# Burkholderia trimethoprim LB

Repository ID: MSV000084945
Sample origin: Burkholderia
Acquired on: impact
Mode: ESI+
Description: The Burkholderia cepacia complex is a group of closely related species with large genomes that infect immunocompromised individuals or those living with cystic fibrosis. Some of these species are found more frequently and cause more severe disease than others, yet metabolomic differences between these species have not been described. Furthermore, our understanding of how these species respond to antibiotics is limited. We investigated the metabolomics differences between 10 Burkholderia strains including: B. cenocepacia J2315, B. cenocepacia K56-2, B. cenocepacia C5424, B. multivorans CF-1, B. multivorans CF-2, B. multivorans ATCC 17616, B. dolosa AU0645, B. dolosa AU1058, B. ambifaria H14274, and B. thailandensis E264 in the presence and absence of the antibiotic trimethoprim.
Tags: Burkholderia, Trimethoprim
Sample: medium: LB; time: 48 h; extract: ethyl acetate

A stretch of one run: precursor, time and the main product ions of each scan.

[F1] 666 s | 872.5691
|M/Z|INTENSITY|
|-----|-----|
|306.183|1.000|
|307.186|0.175|
|589.376|0.179|
|590.379|0.070|

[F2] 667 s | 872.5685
|M/Z|INTENSITY|
|-----|-----|
|306.183|1.000|
|307.186|0.175|
|589.377|0.180|
|590.380|0.075|

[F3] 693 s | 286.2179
|M/Z|INTENSITY|
|-----|-----|
|144.081|0.054|
|145.087|0.016|
|173.084|0.339|
|174.088|0.090|
|186.091|0.154|
|187.097|0.054|
|200.107|0.026|
|286.220|1.000|

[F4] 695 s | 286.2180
|M/Z|INTENSITY|
|-----|-----|
|144.081|0.053|
|145.087|0.017|
|173.084|0.334|
|174.088|0.085|
|186.091|0.147|
|187.098|0.051|
|200.107|0.025|
|286.221|1.000|

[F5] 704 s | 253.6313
|M/Z|INTENSITY|
|-----|-----|
|136.931|0.143|
|144.080|0.142|
|173.083|1.000|
|184.075|0.250|
|186.091|0.082|
|198.091|0.198|

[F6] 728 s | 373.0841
|M/Z|INTENSITY|
|-----|-----|
|373.084|1.000|

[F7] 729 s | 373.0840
|M/Z|INTENSITY|
|-----|-----|
|373.084|1.000|

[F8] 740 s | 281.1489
|M/Z|INTENSITY|
|-----|-----|
|144.080|0.106|
|173.083|1.000|
|184.076|0.122|
|198.092|0.173|
|281.149|0.939|

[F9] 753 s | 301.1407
|M/Z|INTENSITY|
|-----|-----|
|144.082|0.006|
|160.990|0.007|
|173.084|0.056|
|174.088|0.007|
|186.092|0.019|
|217.052|0.005|
|260.202|0.009|
|261.043|0.010|
|279.056|0.007|
|301.141|1.000|

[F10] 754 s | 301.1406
|M/Z|INTENSITY|
|-----|-----|
|173.084|0.035|
|186.092|0.009|
|235.063|0.006|
|260.200|0.006|
|261.043|0.010|
|279.055|0.009|
|301.141|1.000|

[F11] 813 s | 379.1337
|M/Z|INTENSITY|
|-----|-----|
|83.085|0.061|
|155.060|0.075|
|156.068|0.148|
|164.026|0.299|
|191.037|0.227|
|192.045|0.130|
|227.013|1.000|
|228.016|0.114|
|229.010|0.359|
|379.134|0.194|

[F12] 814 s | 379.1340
|M/Z|INTENSITY|
|-----|-----|
|83.085|0.074|
|155.059|0.074|
|156.068|0.160|
|164.026|0.274|
|191.038|0.209|
|192.044|0.114|
|227.014|1.000|
|228.017|0.092|
|229.012|0.355|
|379.135|0.172|

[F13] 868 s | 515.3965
|M/Z|INTENSITY|
|-----|-----|
|112.028|1.000|
|131.001|0.086|
|223.048|0.200|
|231.142|0.307|
|295.193|0.074|
|350.257|0.718|
|350.758|0.308|
|351.259|0.071|
|387.242|0.089|
|515.395|0.196|

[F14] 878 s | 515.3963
|M/Z|INTENSITY|
|-----|-----|
|112.028|0.330|
|131.002|0.163|
|223.049|0.225|
|231.144|0.391|
|295.196|0.177|
|313.206|0.138|
|350.258|1.000|
|350.759|0.393|
|387.243|0.188|
|515.396|0.308|

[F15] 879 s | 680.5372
|M/Z|INTENSITY|
|-----|-----|
|115.087|0.061|
|231.143|0.123|
|350.258|0.783|
|350.760|0.332|
|351.262|0.084|
|353.266|1.000|
|354.270|0.161|
|515.396|0.318|
|515.898|0.203|
|516.400|0.078|

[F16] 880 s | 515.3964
|M/Z|INTENSITY|
|-----|-----|
|112.028|0.239|
|131.001|0.127|
|223.049|0.202|
|231.142|0.407|
|295.194|0.183|
|350.257|1.000|
|350.759|0.468|
|351.260|0.121|
|387.241|0.177|
|515.395|0.309|

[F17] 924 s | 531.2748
|M/Z|INTENSITY|
|-----|-----|
|119.085|1.000|
|120.089|0.104|
|133.065|0.130|
|263.126|0.051|
|531.274|0.101|

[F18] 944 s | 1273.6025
|M/Z|INTENSITY|
|-----|-----|
|581.242|0.146|
|637.305|1.000|
|638.308|0.336|
|639.311|0.065|
|1273.601|0.365|

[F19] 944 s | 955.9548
|M/Z|INTENSITY|
|-----|-----|
|581.242|0.294|
|582.246|0.083|
|637.304|1.000|
|638.308|0.331|
|639.311|0.073|

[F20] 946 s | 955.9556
|M/Z|INTENSITY|
|-----|-----|
|581.243|0.278|
|582.248|0.093|
|637.305|1.000|
|638.309|0.325|
|639.312|0.076|

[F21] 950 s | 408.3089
|M/Z|INTENSITY|
|-----|-----|
|81.018|0.331|
|94.027|0.175|
|178.120|0.118|
|206.151|0.109|
|221.175|0.827|
|222.179|0.136|
|236.162|0.129|
|250.178|1.000|
|251.182|0.123|
|266.172|0.302|

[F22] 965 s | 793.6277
|M/Z|INTENSITY|
|-----|-----|
|81.018|0.358|
|220.167|0.156|
|221.175|0.896|
|222.181|0.189|
|250.178|1.000|
|251.181|0.144|
|266.173|0.290|
|362.304|0.150|
|408.310|0.779|
|409.312|0.182|

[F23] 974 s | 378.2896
|M/Z|INTENSITY|
|-----|-----|
|95.086|0.084|
|112.028|0.214|
|131.001|0.380|
|223.050|0.079|
|323.225|0.292|
|341.236|0.218|
|341.304|0.110|
|342.307|0.075|
|359.247|0.072|
|378.288|1.000|

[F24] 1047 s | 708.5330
|M/Z|INTENSITY|
|-----|-----|
|95.086|0.042|
|162.075|0.078|
|180.087|0.143|
|222.098|0.053|
|313.276|0.044|
|365.303|1.000|
|366.307|0.197|
|567.499|0.122|
|708.531|0.372|

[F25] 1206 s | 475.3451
|M/Z|INTENSITY|
|-----|-----|
|136.954|0.144|
|150.969|0.238|
|166.964|0.123|
|193.016|0.941|
|194.016|0.128|
|209.010|0.179|
|249.078|0.309|
|267.090|0.138|
|305.141|0.107|
|475.343|1.000|

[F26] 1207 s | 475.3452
|M/Z|INTENSITY|
|-----|-----|
|136.954|0.148|
|150.969|0.223|
|193.016|0.911|
|194.017|0.209|
|209.011|0.217|
|211.028|0.125|
|249.078|0.356|
|267.089|0.150|
|305.141|0.152|
|475.344|1.000|
